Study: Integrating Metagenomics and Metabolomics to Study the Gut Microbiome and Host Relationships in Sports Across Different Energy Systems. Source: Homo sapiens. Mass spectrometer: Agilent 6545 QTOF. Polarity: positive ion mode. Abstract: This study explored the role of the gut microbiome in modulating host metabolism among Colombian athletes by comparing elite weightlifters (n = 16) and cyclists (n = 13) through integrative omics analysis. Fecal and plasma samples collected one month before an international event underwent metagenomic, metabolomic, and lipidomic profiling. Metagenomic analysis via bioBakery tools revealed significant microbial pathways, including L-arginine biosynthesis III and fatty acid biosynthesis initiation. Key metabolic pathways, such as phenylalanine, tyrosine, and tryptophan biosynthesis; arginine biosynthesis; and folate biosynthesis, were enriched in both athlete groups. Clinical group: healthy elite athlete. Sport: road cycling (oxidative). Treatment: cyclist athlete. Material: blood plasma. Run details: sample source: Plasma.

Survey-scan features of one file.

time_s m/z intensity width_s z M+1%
718 447.346 1.4e3 10 - -
718 688.485 1.3e3 19 - -
718 207.174 1.3e3 10 - -
718 119.049 1.3e3 5 - -
718 102.947 1.2e3 14 - -
719 510.356 6.4e3 5 1 22
719 502.291 5.7e3 4 1 23
719 462.298 2.5e3 4 - -
719 536.228 2.1e3 4 - -
719 308.294 1.7e3 5 - -
719 774.595 1.2e3 14 - -
720 222.113 1.2e3 54 - -
720 123.117 1.2e3 16 - -
721 568.337 4.7e3 4 - -
721 679.231 2.3e3 4 - -
721 613.243 1.7e3 10 - -
721 669.203 1.7e3 10 - -
721 600.432 1.4e3 27 - -
721 122.054 1.1e3 40 - -
722 572.371 6.2e3 5 1 33
722 644.263 3.8e3 10 1 60
722 605.277 2.7e3 8 - -
722 104.136 1.9e3 8 - -
722 505.390 1.1e3 30 - -
723 548.813 7.7e3 5 2 100
723 533.339 5.0e3 5 2 45
723 541.329 4.6e3 4 2 55
723 624.282 3.5e3 6 1 35
723 820.478 3.4e3 4 2 69
723 1035.690 3.3e3 4 - -
723 617.278 3.3e3 6 1 50
723 606.309 3.3e3 8 - -
723 546.397 2.9e3 7 - -
723 534.337 2.7e3 5 2 59
723 1027.667 2.2e3 5 - -
723 1026.692 2.2e3 4 - -
723 591.333 1.8e3 6 - -
723 1094.618 1.8e3 4 - -
723 1056.621 1.6e3 4 - -
723 604.271 1.6e3 8 - -
723 822.982 1.6e3 4 - -
723 166.063 1.3e3 5 - -
723 564.355 1.3e3 11 - -
723 265.253 1.3e3 12 - -
723 925.114 1.1e3 4 2 99
724 809.488 7.0e3 4 2 97
724 1081.658 6.9e3 4 1 75
724 1071.666 6.2e3 4 - -
724 578.276 6.1e3 6 - -
724 1087.668 5.7e3 5 1 72
724 485.264 5.4e3 6 1 31
724 867.358 5.3e3 6 1 38
724 794.014 4.8e3 4 2 107
724 258.110 4.6e3 5 - -
724 125.000 4.5e3 5 - -
724 1017.689 4.3e3 5 1 66
724 579.276 3.8e3 7 - -
724 639.434 3.4e3 4 - -
724 576.275 3.1e3 6 1 58
724 802.001 3.0e3 4 2 82
724 580.274 2.8e3 6 1 55
724 805.006 2.7e3 4 2 108
724 590.332 2.6e3 7 - -
724 1034.688 2.4e3 4 - -
724 559.803 2.3e3 6 - -
724 796.522 2.2e3 11 - -
724 592.322 2.2e3 7 - -
724 593.279 1.6e3 5 - -
724 809.352 1.3e3 8 - -
724 561.804 1.2e3 4 - -
724 280.655 1.1e3 4 - -
725 545.385 4.3e3 7 - -
725 786.653 2.6e3 4 - -
725 831.335 2.0e3 8 1 48
725 714.342 2.0e3 5 - -
725 240.100 1.9e3 6 - -
725 614.250 1.7e3 10 - -
725 889.338 1.5e3 7 - -
725 556.406 1.4e3 14 - -
725 501.239 1.4e3 7 - -
726 502.328 6.6e3 5 - -
726 611.245 4.5e3 8 1 45
726 689.261 4.2e3 8 1 30
726 632.311 3.0e3 5 - -
726 627.262 2.3e3 8 - -
726 642.301 1.6e3 8 - -
726 298.365 1.6e3 32 - -
726 646.264 1.4e3 9 - -
727 660.306 3.7e3 5 1 41
727 277.181 3.1e3 4 - -
727 476.373 3.0e3 5 - -
728 414.359 2.2e3 4 1 40
728 161.096 1.5e3 9 - -
728 95.085 1.5e3 22 - -
728 787.660 1.2e3 22 - -
730 510.398 3.0e3 14 - -
730 158.154 1.2e3 58 - -
730 332.349 1.1e3 9 - -
730 118.943 1.1e3 30 - -
731 530.324 5.9e3 4 - -
